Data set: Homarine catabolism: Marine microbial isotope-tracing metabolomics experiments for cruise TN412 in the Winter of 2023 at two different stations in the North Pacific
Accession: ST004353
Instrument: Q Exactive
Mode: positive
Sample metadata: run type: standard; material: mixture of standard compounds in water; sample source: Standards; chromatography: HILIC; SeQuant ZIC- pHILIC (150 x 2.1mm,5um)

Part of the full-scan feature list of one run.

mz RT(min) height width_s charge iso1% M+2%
97.029 12.21 1.9e5 10 - - -
707.222 12.21 1.7e5 9 - - -
127.039 12.21 1.7e5 13 - - -
145.050 12.21 1.7e5 12 - - -
163.060 12.21 7.3e4 11 - - -
388.181 12.21 7.3e4 11 - - -
198.097 12.21 4.4e4 13 - - -
85.029 12.23 1.6e5 13 - - -
343.124 12.23 9.1e4 12 - - -
180.087 12.23 8.8e4 13 - - -
421.063 12.23 6.2e4 15 - - -
446.187 12.23 5.6e4 9 - - -
69.034 12.23 5.4e4 11 - - -
422.097 12.23 3.8e4 10 - - -
139.123 12.23 3.3e4 8 - - -
199.181 12.23 3.3e4 37 - - -
176.092 12.23 3.2e4 23 - - -
153.091 12.23 2.8e4 24 - - -
259.081 12.23 2.8e4 7 - - -
387.075 12.24 6.6e4 13 - - -
404.176 12.24 6.1e4 11 - - -
60.058 12.26 6.1e4 7 - - -
152.071 12.26 4.5e4 9 - - -
290.269 12.26 4.5e4 16 - - -
471.070 12.26 3.9e4 11 - - -
355.934 12.26 3.4e4 19 - - -
348.107 12.26 3.4e4 6 - - -
512.115 12.27 1.2e5 8 - - -
554.124 12.27 6.6e4 9 - - -
354.051 12.27 6.2e4 23 - - -
220.133 12.27 6.0e4 47 - - -
229.118 12.27 5.2e4 9 - - -
99.044 12.27 4.3e4 16 - - -
259.148 12.27 3.5e4 27 - - -
226.180 12.27 3.5e4 26 - - -
91.055 12.29 1.5e5 308 - - -
743.229 12.29 4.0e4 7 - - -
548.110 12.29 3.5e4 5 - - -
150.027 12.29 3.1e4 54 - - -
510.160 12.29 3.1e4 5 - - -
212.074 12.30 8.8e4 63 - - -
699.178 12.30 7.0e4 6 - - -
77.039 12.30 4.4e4 18 - - -
340.348 12.30 3.8e4 38 - - -
160.023 12.30 3.7e4 23 - - -
227.982 12.30 3.6e4 10 - - -
151.017 12.30 2.8e4 14 - - -
501.948 12.30 2.7e4 12 - - -
534.097 12.30 2.6e4 8 - - -
231.040 12.32 9.8e4 8 - - -
247.017 12.32 9.3e4 9 - - -
169.041 12.32 7.2e4 10 - - -
448.166 12.32 2.8e4 8 - - -
164.136 12.32 2.7e4 29 - - -
206.000 12.33 1.4e5 7 - - -
245.983 12.33 8.5e4 9 - - -
126.022 12.33 7.6e4 9 - - -
401.026 12.33 4.1e4 9 - - -
379.131 12.35 1.0e5 8 - - -
230.006 12.35 9.4e4 9 - - -
379.044 12.35 8.9e4 6 - - -
568.150 12.35 7.1e4 6 - - -
357.050 12.35 5.3e4 6 - - -
311.955 12.35 4.9e4 10 - - -
172.999 12.35 4.8e4 12 - - -
288.044 12.35 4.3e4 8 - - -
169.043 12.35 3.9e4 6 - - -
359.058 12.35 3.3e4 6 - - -
373.027 12.35 3.0e4 8 - - -
417.088 12.35 2.8e4 6 - - -
117.066 12.38 2.2e5 4 - - -
114.067 12.38 2.1e5 6 - - -
117.103 12.38 2.1e5 4 - - -
60.064 12.38 2.1e5 138 - - -
136.062 12.38 2.0e5 4 - - -
99.056 12.38 2.0e5 4 - - -
146.118 12.38 1.9e5 3 - - -
126.103 12.38 1.8e5 3 - - -
89.071 12.38 1.7e5 4 - - -
64.017 12.38 1.6e5 5 - - -
76.076 12.38 1.6e5 3 - - -
140.082 12.38 1.5e5 4 - - -
139.050 12.38 1.4e5 6 - - -
232.154 12.38 1.4e5 4 - - -
252.000 12.38 1.3e5 7 - - -
100.087 12.38 1.3e5 4 - - -
162.076 12.38 1.3e5 4 - - -
106.087 12.38 1.3e5 34 - - -
73.077 12.38 1.2e5 4 - - -
113.071 12.38 1.2e5 3 - - -
258.110 12.38 1.1e5 4 - - -
166.123 12.38 1.1e5 3 - - -
127.087 12.38 1.1e5 4 - - -
102.067 12.38 1.0e5 5 - - -
115.087 12.38 9.5e4 3 - - -
141.113 12.38 9.4e4 4 - - -
116.082 12.38 9.3e4 3 - - -
109.076 12.38 9.2e4 4 - - -
91.051 12.38 8.5e4 5 - - -
317.972 12.38 8.2e4 5 - - -
99.092 12.38 7.7e4 6 - - -
204.087 12.38 7.4e4 7 - - -
126.066 12.38 7.3e4 5 - - -
210.123 12.38 7.1e4 22 - - -
130.086 12.38 7.0e4 8 - - -
144.102 12.38 6.8e4 5 - - -
202.922 12.38 6.7e4 6 - - -
157.097 12.38 6.5e4 6 - - -
128.082 12.38 6.4e4 6 - - -
233.990 12.38 5.8e4 8 - - -
101.108 12.38 5.7e4 6 - - -
71.061 12.38 5.4e4 4 - - -
100.040 12.38 5.1e4 5 - - -
138.066 12.38 4.4e4 12 - - -
92.071 12.38 4.2e4 22 - - -
143.118 12.38 3.5e4 15 - - -
170.129 12.38 3.4e4 41 - - -
166.098 12.38 3.3e4 10 - - -
316.189 12.38 3.1e4 16 - - -
96.056 12.38 3.0e4 22 - - -
230.085 12.38 2.8e4 4 - - -
195.123 12.40 3.1e4 23 - - -
214.003 12.40 2.8e4 10 - - -
113.110 12.43 9.4e4 5 - - -
157.050 12.43 4.9e4 7 - - -
339.032 12.43 2.9e4 9 - - -
304.248 12.43 2.8e4 21 - - -
193.095 12.44 1.2e5 57 - - -
183.989 12.44 3.6e4 12 - - -
519.093 12.44 3.5e4 4 - - -
475.128 12.44 3.1e4 9 - - -
346.048 12.44 2.7e4 10 - - -
197.042 12.46 9.5e4 8 - - -
310.096 12.46 4.1e4 4 - - -
361.101 12.46 3.1e4 9 - - -
196.040 12.46 2.7e4 7 - - -
88.040 12.47 1.2e5 12 - - -
168.012 12.47 2.8e4 15 - - -
271.021 12.47 2.8e4 7 - - -
60.045 12.49 1.9e5 50 1 9 -
168.946 12.49 1.9e5 4 - - -
274.910 12.49 7.7e4 6 - - -
111.044 12.49 4.5e4 9 - - -
277.038 12.49 3.2e4 7 - - -
374.037 12.50 9.8e4 9 - - -
107.054 12.50 6.7e4 16 - - -
159.996 12.50 5.2e4 8 - - -
445.165 12.50 4.3e4 34 - - -
205.971 12.50 3.6e4 17 - - -
171.996 12.50 3.4e4 13 - - -
189.994 12.50 3.4e4 14 - - -
167.107 12.50 2.7e4 52 - - -
352.055 12.52 1.9e5 10 - - -
180.062 12.52 4.6e4 11 - - -
356.030 12.52 3.8e4 14 - - -
209.069 12.52 3.8e4 17 - - -
225.016 12.52 3.6e4 11 - - -
186.953 12.52 3.0e4 18 - - -
177.994 12.52 2.7e4 8 - - -
96.081 12.55 6.4e4 6 - - -
136.021 12.55 4.0e4 5 - - -
294.952 12.58 6.3e4 19 - - -
77.039 12.58 3.5e4 11 - - -
355.934 12.58 3.2e4 12 - - -
60.058 12.60 5.8e4 29 - - -
252.049 12.60 2.8e4 13 - - -
170.042 12.61 1.1e5 7 - - -
226.038 12.61 3.0e4 8 - - -
208.935 12.61 2.8e4 13 - - -
398.041 12.63 3.2e4 9 - - -
401.034 12.63 3.1e4 7 - - -
247.982 12.63 2.7e4 7 - - -
112.175 12.63 2.6e4 14 - - -
393.031 12.64 1.2e5 8 - - -
249.016 12.64 5.6e4 9 - - -
233.038 12.64 5.4e4 11 - - -
410.165 12.64 4.5e4 12 - - -
211.057 12.64 3.8e4 10 - - -
415.003 12.64 3.8e4 23 - - -
252.083 12.64 2.9e4 7 - - -
227.034 12.66 6.1e4 7 - - -
359.131 12.66 4.7e4 16 - - -
588.144 12.66 4.0e4 16 - - -
313.176 12.66 3.4e4 52 - - -
399.063 12.67 1.2e5 19 - - -
227.053 12.67 9.7e4 9 - - -
375.090 12.67 6.9e4 6 - - -
353.108 12.67 4.8e4 7 - - -
260.113 12.67 3.7e4 12 - - -
180.044 12.67 3.6e4 31 - - -
171.077 12.67 3.4e4 9 - - -
232.004 12.67 3.1e4 7 - - -
540.074 12.67 2.7e4 7 - - -
214.006 12.69 1.5e5 9 - - -
87.092 12.69 1.0e5 6 - - -
64.017 12.69 7.7e4 13 - - -
421.020 12.69 7.7e4 22 - - -
397.072 12.69 5.4e4 6 - - -
268.029 12.69 5.0e4 14 - - -
168.964 12.69 4.1e4 16 - - -
